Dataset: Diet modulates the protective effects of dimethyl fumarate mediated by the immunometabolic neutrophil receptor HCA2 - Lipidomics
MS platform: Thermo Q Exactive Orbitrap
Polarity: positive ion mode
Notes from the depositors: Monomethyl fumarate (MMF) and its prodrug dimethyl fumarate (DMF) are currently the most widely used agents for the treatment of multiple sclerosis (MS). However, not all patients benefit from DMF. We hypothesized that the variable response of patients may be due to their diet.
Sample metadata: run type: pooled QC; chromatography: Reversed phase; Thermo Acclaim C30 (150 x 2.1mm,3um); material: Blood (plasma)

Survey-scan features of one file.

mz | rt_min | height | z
862.008 | 3.43 | 1.1e6 | -
622.076 | 3.43 | 1.0e6 | -
914.548 | 3.43 | 1.0e6 | 2
950.605 | 3.43 | 9.3e5 | -
562.344 | 3.43 | 7.6e5 | -
542.318 | 3.43 | 6.1e5 | -
668.764 | 3.43 | 5.6e5 | -
534.292 | 3.43 | 3.9e5 | -
958.617 | 3.47 | 7.2e6 | 2
570.349 | 3.47 | 4.0e6 | 1
480.341 | 3.47 | 3.7e6 | 1
826.495 | 3.47 | 3.6e6 | 2
795.968 | 3.47 | 2.4e6 | 2
817.982 | 3.47 | 2.1e6 | 2
857.556 | 3.47 | 1.8e6 | 2
773.956 | 3.47 | 1.7e6 | 2
675.777 | 3.47 | 1.1e6 | -
592.391 | 3.47 | 8.6e5 | 3
578.050 | 3.47 | 7.0e5 | -
884.522 | 3.47 | 7.0e5 | -
907.583 | 3.47 | 6.5e5 | -
729.931 | 3.47 | 6.3e5 | 2
972.117 | 3.47 | 4.4e5 | 2
352.318 | 3.47 | 3.7e5 | -
835.544 | 3.52 | 2.2e6 | 2
804.483 | 3.52 | 2.2e6 | 2
906.076 | 3.52 | 2.1e6 | 2
813.531 | 3.52 | 2.1e6 | 2
791.519 | 3.52 | 1.7e6 | 1
782.469 | 3.52 | 1.6e6 | 2
884.064 | 3.52 | 1.5e6 | 1
751.944 | 3.52 | 1.3e6 | 2
928.089 | 3.52 | 1.1e6 | 2
769.505 | 3.52 | 9.6e5 | 2
760.457 | 3.52 | 9.6e5 | 2
511.276 | 3.52 | 8.1e5 | -
610.062 | 3.52 | 6.6e5 | -
885.568 | 3.52 | 6.0e5 | -
610.731 | 3.52 | 5.3e5 | -
890.563 | 3.52 | 5.0e5 | 2
747.492 | 3.52 | 4.9e5 | 2
1326.773 | 3.52 | 4.5e5 | -
639.416 | 3.52 | 4.4e5 | 3
868.548 | 3.52 | 4.1e5 | -
851.531 | 3.52 | 4.1e5 | -
912.574 | 3.52 | 4.1e5 | -
624.736 | 3.52 | 4.0e5 | -
738.442 | 3.52 | 3.9e5 | -
912.531 | 3.52 | 3.7e5 | -
828.597 | 3.52 | 3.5e5 | -
502.324 | 3.52 | 3.2e5 | -
1371.802 | 3.52 | 2.5e5 | -
765.487 | 3.52 | 2.5e5 | -
586.388 | 3.56 | 5.7e6 | 3
818.025 | 3.56 | 2.7e6 | 2
840.039 | 3.56 | 2.6e6 | 1
862.051 | 3.56 | 2.2e6 | 2
625.072 | 3.56 | 8.0e5 | -
598.383 | 3.56 | 6.7e5 | -
595.387 | 3.56 | 5.3e5 | 3
913.579 | 3.56 | 4.5e5 | -
872.623 | 3.56 | 4.3e5 | -
740.546 | 3.56 | 4.0e5 | -
566.037 | 3.56 | 2.5e5 | 3
1221.695 | 3.56 | 2.5e5 | -
796.012 | 3.61 | 3.2e6 | 2
571.712 | 3.61 | 2.6e6 | 3
473.261 | 3.61 | 1.4e6 | -
309.276 | 3.61 | 1.1e6 | -
1238.722 | 3.61 | 8.9e5 | 1
445.266 | 3.61 | 8.3e5 | -
1282.748 | 3.61 | 7.7e5 | 1
580.712 | 3.61 | 5.4e5 | -
1177.673 | 3.61 | 3.7e5 | -
548.308 | 3.61 | 3.3e5 | -
847.037 | 3.61 | 2.6e5 | -
703.468 | 3.61 | 2.5e5 | -
1126.520 | 3.61 | 1.9e5 | -
760.500 | 3.65 | 7.2e6 | 2
532.334 | 3.65 | 4.3e6 | 1
773.999 | 3.65 | 2.4e6 | 2
751.986 | 3.65 | 1.2e6 | 2
492.341 | 3.65 | 9.6e5 | -
557.037 | 3.65 | 8.7e5 | 3
1194.697 | 3.65 | 7.8e5 | 1
1150.671 | 3.65 | 7.5e5 | 1
657.199 | 3.65 | 4.1e5 | 1
438.295 | 3.65 | 3.3e5 | -
725.981 | 3.65 | 3.3e5 | -
765.989 | 3.65 | 3.0e5 | -
829.517 | 3.65 | 2.7e5 | -
1045.596 | 3.65 | 1.8e5 | -
738.488 | 3.70 | 4.9e6 | 2
716.475 | 3.70 | 2.4e6 | 2
676.230 | 3.70 | 1.6e6 | 1
530.355 | 3.70 | 1.3e6 | 1
614.177 | 3.70 | 8.5e5 | 1
1106.646 | 3.70 | 6.2e5 | -
729.975 | 3.70 | 4.7e5 | 2
1062.620 | 3.70 | 3.5e5 | 1
684.160 | 3.70 | 2.8e5 | -
974.569 | 3.70 | 2.1e5 | -
944.263 | 3.70 | 2.0e5 | -
698.212 | 3.70 | 1.8e5 | -
536.368 | 3.73 | 4.5e6 | 1
694.462 | 3.73 | 1.4e6 | 2
623.313 | 3.73 | 7.4e5 | -
601.331 | 3.73 | 6.7e5 | -
583.321 | 3.73 | 6.3e5 | 1
672.449 | 3.73 | 5.8e5 | 2
556.394 | 3.73 | 5.1e5 | -
471.282 | 3.73 | 3.9e5 | -
899.902 | 3.73 | 2.4e5 | 3
554.173 | 3.78 | 3.6e6 | 1
371.099 | 3.78 | 3.0e6 | 1
355.068 | 3.78 | 1.4e6 | 1
582.205 | 3.78 | 5.6e5 | -
558.350 | 3.78 | 5.5e5 | -
650.938 | 3.78 | 2.3e5 | -
389.971 | 3.78 | 2.0e5 | -
666.430 | 3.78 | 1.9e5 | -
855.877 | 3.78 | 1.8e5 | 3
415.125 | 3.81 | 3.6e5 | -
914.912 | 3.81 | 3.3e5 | -
650.436 | 3.84 | 2.4e6 | 1
574.384 | 3.84 | 2.3e6 | 1
1139.535 | 3.84 | 2.2e6 | -
428.371 | 3.84 | 2.1e6 | 1
1161.517 | 3.84 | 8.4e5 | -
826.861 | 3.84 | 3.0e5 | -
820.854 | 3.84 | 2.2e5 | -
672.418 | 3.87 | 5.1e5 | 1
646.275 | 3.87 | 4.4e5 | -
600.399 | 3.91 | 1.4e6 | -
615.341 | 3.91 | 1.2e6 | -
750.311 | 3.91 | 5.5e5 | -
676.451 | 3.91 | 4.8e5 | -
341.303 | 3.94 | 1.3e6 | -
891.351 | 3.94 | 1.0e6 | -
1140.538 | 3.96 | 1.5e6 | -
1099.191 | 3.96 | 1.4e6 | -
1205.687 | 3.96 | 9.8e5 | -
1155.691 | 3.96 | 9.6e5 | -
608.320 | 3.96 | 7.5e5 | -
1128.672 | 3.96 | 7.4e5 | -
524.401 | 3.99 | 6.2e6 | -
1074.688 | 3.99 | 5.3e6 | -
1085.685 | 3.99 | 4.7e6 | 1
1100.641 | 3.99 | 3.7e6 | -
1571.090 | 3.99 | 3.4e6 | -
1169.636 | 3.99 | 2.7e6 | -
1058.720 | 3.99 | 2.0e6 | 1
563.328 | 3.99 | 1.8e6 | -
524.433 | 3.99 | 1.7e6 | -
1399.880 | 3.99 | 1.4e6 | -
843.028 | 3.99 | 1.0e6 | -
1112.199 | 3.99 | 8.8e5 | 2
805.025 | 3.99 | 7.8e5 | -
447.284 | 3.99 | 6.8e5 | -
1137.698 | 4.03 | 8.3e6 | 1
808.030 | 4.03 | 4.7e6 | 2
1365.387 | 4.03 | 4.4e6 | 2
1103.704 | 4.03 | 4.2e6 | 2
1661.060 | 4.03 | 3.5e6 | 1
1627.567 | 4.03 | 3.2e6 | -
1041.680 | 4.03 | 1.4e6 | -
1019.699 | 4.03 | 1.4e6 | -
1138.200 | 4.03 | 1.4e6 | -
1361.376 | 4.03 | 1.3e6 | -
1067.700 | 4.03 | 1.2e6 | 1
869.370 | 4.03 | 8.8e5 | -
842.023 | 4.03 | 8.5e5 | -
1045.710 | 4.03 | 7.9e5 | -
1095.726 | 4.06 | 4.7e6 | 1
1005.682 | 4.06 | 2.7e6 | -
1027.665 | 4.06 | 1.9e6 | -
540.327 | 4.06 | 1.2e6 | -
506.340 | 4.06 | 1.1e6 | -
1154.687 | 4.06 | 1.1e6 | -
1127.667 | 4.06 | 8.7e5 | -
482.322 | 4.11 | 8.1e6 | 1
562.324 | 4.11 | 5.5e6 | -
572.366 | 4.11 | 4.7e6 | 1
827.547 | 4.11 | 6.9e5 | -
614.338 | 4.15 | 3.2e6 | -
526.286 | 4.15 | 9.7e5 | -
544.336 | 4.15 | 6.5e5 | -
465.233 | 4.15 | 6.4e5 | -
594.410 | 4.17 | 1.9e6 | 1
750.312 | 4.17 | 3.1e5 | -
542.320 | 4.17 | 1.7e5 | -
576.401 | 4.20 | 8.7e5 | 1
338.341 | 4.20 | 4.4e5 | -
696.523 | 4.20 | 2.2e5 | -
408.307 | 4.23 | 2.6e6 | 1
793.626 | 4.23 | 2.4e6 | 1
431.383 | 4.23 | 1.5e6 | 1
771.644 | 4.23 | 1.2e6 | 1
362.302 | 4.23 | 9.8e5 | 1
424.281 | 4.23 | 9.3e5 | 1
406.291 | 4.23 | 7.2e5 | 1
266.172 | 4.23 | 7.2e5 | -
250.177 | 4.23 | 4.0e5 | -
652.497 | 4.23 | 1.6e5 | -
628.194 | 4.25 | 2.9e6 | 1
366.218 | 4.25 | 3.3e5 | 1
371.100 | 4.25 | 2.7e5 | -
355.069 | 4.25 | 2.1e5 | -
585.270 | 4.28 | 7.1e5 | 1
508.376 | 4.28 | 6.9e5 | 1
299.138 | 4.28 | 1.7e5 | -
664.454 | 4.33 | 1.6e5 | 1
560.368 | 4.37 | 2.3e6 | 1
501.294 | 4.37 | 5.1e5 | 1
532.373 | 4.37 | 5.0e5 | 1
510.391 | 4.40 | 4.7e6 | 1
489.312 | 4.40 | 4.8e5 | 1
466.328 | 4.40 | 4.0e5 | 1
511.294 | 4.40 | 3.9e5 | 1
520.375 | 4.40 | 3.3e5 | 1
564.402 | 4.40 | 1.8e5 | 1
473.300 | 4.40 | 1.7e5 | 1
793.627 | 4.43 | 4.0e6 | 1
771.645 | 4.43 | 1.8e6 | 1
431.384 | 4.43 | 1.4e6 | 1
710.197 | 4.43 | 1.1e6 | 1
362.302 | 4.43 | 9.4e5 | 1
266.172 | 4.43 | 7.3e5 | 1
250.177 | 4.43 | 3.5e5 | -
536.407 | 4.43 | 3.4e5 | 1
602.417 | 4.43 | 3.1e5 | 1
896.614 | 4.43 | 2.9e5 | 1
334.308 | 4.43 | 2.0e5 | 1
445.374 | 4.45 | 1.8e5 | -
584.428 | 4.48 | 1.9e5 | 1
678.471 | 4.51 | 8.6e5 | 1
672.464 | 4.58 | 2.9e5 | 1
503.329 | 4.58 | 2.5e5 | 1
456.405 | 4.58 | 1.8e5 | 1
562.424 | 4.58 | 1.7e5 | 1
720.458 | 4.70 | 4.4e5 | 1
698.476 | 4.70 | 3.7e5 | 1
727.502 | 4.70 | 2.7e5 | -
705.521 | 4.70 | 2.4e5 | 1
615.460 | 4.70 | 2.2e5 | 1
437.360 | 4.70 | 2.2e5 | 1
950.639 | 4.70 | 2.2e5 | 1
955.591 | 4.70 | 2.2e5 | 1
459.343 | 4.70 | 1.7e5 | -
525.311 | 4.70 | 1.6e5 | -
455.335 | 4.70 | 1.6e5 | -
546.354 | 4.72 | 2.1e6 | 1
487.280 | 4.72 | 4.0e5 | 1
518.322 | 4.72 | 4.0e5 | 1
1029.677 | 4.72 | 3.2e5 | 1
339.154 | 4.72 | 2.1e5 | -
542.322 | 4.74 | 2.0e5 | 1
790.560 | 4.76 | 2.7e5 | 1
600.400 | 4.79 | 1.1e6 | 1
574.384 | 4.81 | 4.7e6 | 1
644.426 | 4.81 | 3.1e6 | 1
578.418 | 4.81 | 2.5e6 | 1
641.463 | 4.81 | 1.3e6 | 1
515.311 | 4.81 | 8.1e5 | 1
310.310 | 4.81 | 4.9e5 | 1
642.372 | 4.81 | 2.5e5 | -
534.392 | 4.81 | 2.3e5 | 1
619.613 | 4.81 | 2.1e5 | -
590.358 | 4.81 | 1.9e5 | 1
622.444 | 4.84 | 7.2e6 | 1
619.481 | 4.84 | 1.3e6 | 1
702.213 | 4.84 | 9.6e5 | 1
712.413 | 4.84 | 2.6e5 | 1
413.266 | 4.86 | 3.3e5 | 1
379.281 | 4.86 | 2.2e5 | -
645.496 | 4.91 | 7.1e5 | 1
667.478 | 4.91 | 2.2e5 | 1
393.297 | 4.94 | 1.3e6 | 1
788.544 | 4.94 | 2.1e5 | -
1316.731 | 4.96 | 2.5e5 | 1
336.325 | 4.98 | 2.0e5 | -
604.433 | 5.01 | 7.3e5 | 1
1006.662 | 5.01 | 3.8e5 | 1
1011.613 | 5.01 | 3.2e5 | 1
878.267 | 5.01 | 2.2e5 | 1
999.576 | 5.03 | 1.3e6 | 1
511.282 | 5.03 | 9.2e5 | 1
369.351 | 5.03 | 8.2e5 | 1
552.309 | 5.03 | 8.0e5 | 1
579.270 | 5.03 | 6.8e5 | 1
647.257 | 5.03 | 6.5e5 | 1
473.317 | 5.03 | 5.2e5 | 1
1067.564 | 5.03 | 4.7e5 | 1
1487.868 | 5.03 | 3.0e5 | 1
1135.551 | 5.03 | 2.5e5 | 1
784.213 | 5.03 | 2.3e5 | 1
368.424 | 5.03 | 2.1e5 | -
495.299 | 5.03 | 2.1e5 | -
715.245 | 5.06 | 2.8e5 | 1
866.218 | 5.06 | 2.4e5 | 1
783.232 | 5.06 | 2.1e5 | -
1187.690 | 5.06 | 1.7e5 | -
633.496 | 5.21 | 3.0e5 | 1
621.497 | 5.21 | 2.2e5 | 1
1002.394 | 5.21 | 2.1e5 | -
1035.415 | 5.21 | 1.9e5 | -
934.641 | 5.23 | 3.0e6 | 1
939.596 | 5.23 | 2.8e6 | 1
955.569 | 5.23 | 2.7e6 | 1
1012.900 | 5.25 | 2.2e5 | 2
1024.157 | 5.25 | 2.0e5 | -
536.407 | 5.25 | 1.9e5 | -
1035.164 | 5.25 | 1.8e5 | 2
1024.408 | 5.25 | 1.7e5 | -
980.382 | 5.28 | 2.8e5 | -
389.973 | 5.28 | 2.2e5 | -
642.210 | 5.28 | 1.6e5 | -
592.433 | 5.30 | 3.1e5 | 1
969.376 | 5.30 | 2.7e5 | -
1035.920 | 5.30 | 2.3e5 | 1
968.622 | 5.30 | 1.7e5 | -
991.138 | 5.32 | 2.8e5 | -
958.369 | 5.32 | 2.7e5 | -
1024.661 | 5.32 | 2.1e5 | -
1046.927 | 5.32 | 1.9e5 | -
1023.906 | 5.32 | 1.7e5 | -
564.439 | 5.35 | 6.2e5 | 1
566.418 | 5.35 | 5.8e5 | 1
990.886 | 5.38 | 2.4e5 | -
538.423 | 5.41 | 1.9e6 | 1
1036.171 | 5.41 | 2.3e5 | 2
560.405 | 5.41 | 2.3e5 | -
1047.178 | 5.41 | 1.9e5 | -
1025.165 | 5.43 | 3.0e5 | -
980.131 | 5.43 | 2.8e5 | 2
968.873 | 5.43 | 2.6e5 | -
1002.144 | 5.43 | 2.5e5 | -
1025.667 | 5.43 | 1.7e5 | -
1013.907 | 5.46 | 3.6e5 | -
1014.158 | 5.46 | 3.4e5 | -
1002.900 | 5.46 | 3.3e5 | 2
991.642 | 5.46 | 3.3e5 | 2
969.124 | 5.46 | 3.0e5 | 2
979.880 | 5.46 | 2.9e5 | -
1024.913 | 5.46 | 2.7e5 | 2
991.389 | 5.46 | 2.5e5 | 2
924.847 | 5.46 | 2.4e5 | 2
970.635 | 5.46 | 2.0e5 | -
935.601 | 5.46 | 2.0e5 | 2
1036.421 | 5.46 | 1.8e5 | -
877.074 | 5.46 | 1.7e5 | -
980.887 | 5.49 | 4.5e5 | 2
969.881 | 5.49 | 4.4e5 | 2
958.874 | 5.49 | 3.9e5 | 2
451.339 | 5.49 | 3.7e5 | 1
958.118 | 5.49 | 3.3e5 | -
946.861 | 5.49 | 2.9e5 | 2
700.492 | 5.49 | 2.5e5 | 1
1001.894 | 5.49 | 2.3e5 | -
855.062 | 5.49 | 2.2e5 | -
1014.409 | 5.49 | 2.2e5 | -
946.609 | 5.49 | 2.1e5 | 2
510.452 | 5.49 | 2.0e5 | -
1014.660 | 5.49 | 1.9e5 | -
892.079 | 5.49 | 1.7e5 | -
810.782 | 5.49 | 1.6e5 | -
1003.152 | 5.51 | 4.0e5 | -
844.055 | 5.51 | 2.6e5 | -
914.092 | 5.51 | 2.4e5 | -
979.627 | 5.51 | 1.8e5 | -
924.595 | 5.51 | 1.7e5 | -
937.364 | 5.54 | 2.5e5 | -
913.841 | 5.54 | 2.1e5 | 2
926.609 | 5.54 | 1.7e5 | -
776.233 | 5.56 | 6.8e5 | 1
937.113 | 5.56 | 3.4e5 | -
957.867 | 5.56 | 2.6e5 | -
590.454 | 5.56 | 2.1e5 | -
484.436 | 5.56 | 1.7e5 | -
1015.997 | 5.56 | 1.7e5 | -
970.132 | 5.58 | 4.2e5 | -
935.854 | 5.58 | 2.6e5 | 2
925.099 | 5.58 | 2.5e5 | 2
1001.652 | 5.61 | 3.0e5 | -
816.575 | 5.61 | 2.4e5 | 1
948.119 | 5.63 | 4.3e5 | -
959.126 | 5.63 | 4.1e5 | -
947.868 | 5.63 | 4.0e5 | 1
473.324 | 5.63 | 2.9e5 | -
903.842 | 5.63 | 2.6e5 | -
1016.331 | 5.63 | 2.3e5 | -
948.622 | 5.63 | 2.1e5 | -
892.583 | 5.65 | 1.8e5 | 1
902.834 | 5.65 | 1.7e5 | -
1031.006 | 5.65 | 1.7e5 | -
651.384 | 5.68 | 4.7e5 | 1
774.564 | 5.68 | 4.7e5 | 1
624.447 | 5.68 | 3.7e5 | 1
853.643 | 5.68 | 1.9e5 | 1
926.107 | 5.71 | 3.3e5 | -
